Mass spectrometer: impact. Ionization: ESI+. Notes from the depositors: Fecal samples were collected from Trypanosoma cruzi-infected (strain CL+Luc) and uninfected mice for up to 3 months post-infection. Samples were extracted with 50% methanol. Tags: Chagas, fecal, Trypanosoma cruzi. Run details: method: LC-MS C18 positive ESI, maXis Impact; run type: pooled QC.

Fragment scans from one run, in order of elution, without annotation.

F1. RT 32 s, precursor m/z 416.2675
<peaks>
pic 86.101 / 20
pic 132.106 / 16
pic 152.060 / 17
pic 275.183 / 16
pic 285.170 / 31
pic 286.153 / 10
pic 303.180 / 100
pic 304.177 / 25
pic 321.191 / 23
pic 322.194 / 9
</peaks>

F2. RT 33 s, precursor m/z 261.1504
<peaks>
pic 84.086 / 84
pic 86.102 / 100
pic 130.052 / 25
pic 132.107 / 70
pic 178.097 / 21
pic 195.116 / 16
pic 213.127 / 19
pic 236.045 / 21
pic 254.058 / 42
pic 256.053 / 17
</peaks>

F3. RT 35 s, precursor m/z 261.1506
<peaks>
pic 84.049 / 21
pic 84.086 / 74
pic 86.101 / 100
pic 130.054 / 24
pic 130.090 / 15
pic 132.106 / 14
pic 148.065 / 16
pic 236.048 / 13
pic 246.089 / 17
pic 254.057 / 38
</peaks>

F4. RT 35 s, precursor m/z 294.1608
<peaks>
pic 88.044 / 35
pic 126.060 / 25
pic 138.060 / 100
pic 144.069 / 42
pic 144.104 / 24
pic 161.072 / 18
pic 212.132 / 26
pic 230.142 / 98
pic 258.138 / 32
pic 276.148 / 27
</peaks>

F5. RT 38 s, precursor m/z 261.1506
<peaks>
pic 69.076 / 8
pic 84.050 / 15
pic 84.085 / 32
pic 86.102 / 100
pic 130.053 / 12
pic 130.092 / 6
pic 147.116 / 6
pic 148.064 / 15
pic 166.076 / 9
pic 246.091 / 9
</peaks>

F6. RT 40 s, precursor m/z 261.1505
<peaks>
pic 84.050 / 15
pic 84.085 / 25
pic 86.101 / 100
pic 102.060 / 11
pic 130.054 / 18
pic 130.090 / 10
pic 148.065 / 19
pic 149.050 / 6
pic 166.075 / 18
pic 246.090 / 8
</peaks>

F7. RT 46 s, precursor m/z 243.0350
<peaks>
pic 116.054 / 7
pic 134.064 / 19
pic 144.049 / 9
pic 162.059 / 100
pic 163.062 / 7
pic 172.010 / 5
pic 190.021 / 10
pic 208.032 / 16
pic 226.042 / 12
pic 236.027 / 7
</peaks>

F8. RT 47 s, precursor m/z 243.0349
<peaks>
pic 116.053 / 6
pic 134.064 / 18
pic 144.049 / 6
pic 162.059 / 100
pic 163.061 / 9
pic 172.010 / 5
pic 190.021 / 9
pic 208.032 / 19
pic 226.043 / 15
pic 236.028 / 8
</peaks>

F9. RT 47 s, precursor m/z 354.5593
<peaks>
pic 132.106 / 8
pic 134.063 / 12
pic 162.059 / 100
pic 163.062 / 9
pic 199.043 / 36
pic 208.048 / 71
pic 219.995 / 13
pic 238.005 / 20
pic 254.038 / 10
pic 256.016 / 13
</peaks>

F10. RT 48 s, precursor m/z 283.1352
<peaks>
pic 74.066 / 27
pic 84.086 / 16
pic 119.053 / 25
pic 123.048 / 47
pic 136.080 / 100
pic 152.059 / 34
pic 162.059 / 34
pic 165.059 / 85
pic 177.057 / 19
pic 182.086 / 32
</peaks>

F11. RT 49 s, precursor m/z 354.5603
<peaks>
pic 120.085 / 18
pic 132.105 / 7
pic 162.059 / 100
pic 163.062 / 8
pic 199.043 / 22
pic 208.047 / 59
pic 219.994 / 10
pic 238.006 / 25
pic 254.038 / 13
pic 256.017 / 13
</peaks>

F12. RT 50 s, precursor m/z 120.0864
<peaks>
pic 77.044 / 28
pic 91.059 / 45
pic 95.054 / 29
pic 102.051 / 6
pic 103.059 / 100
pic 104.063 / 11
pic 105.049 / 85
pic 106.052 / 5
pic 118.069 / 13
pic 120.085 / 20
</peaks>
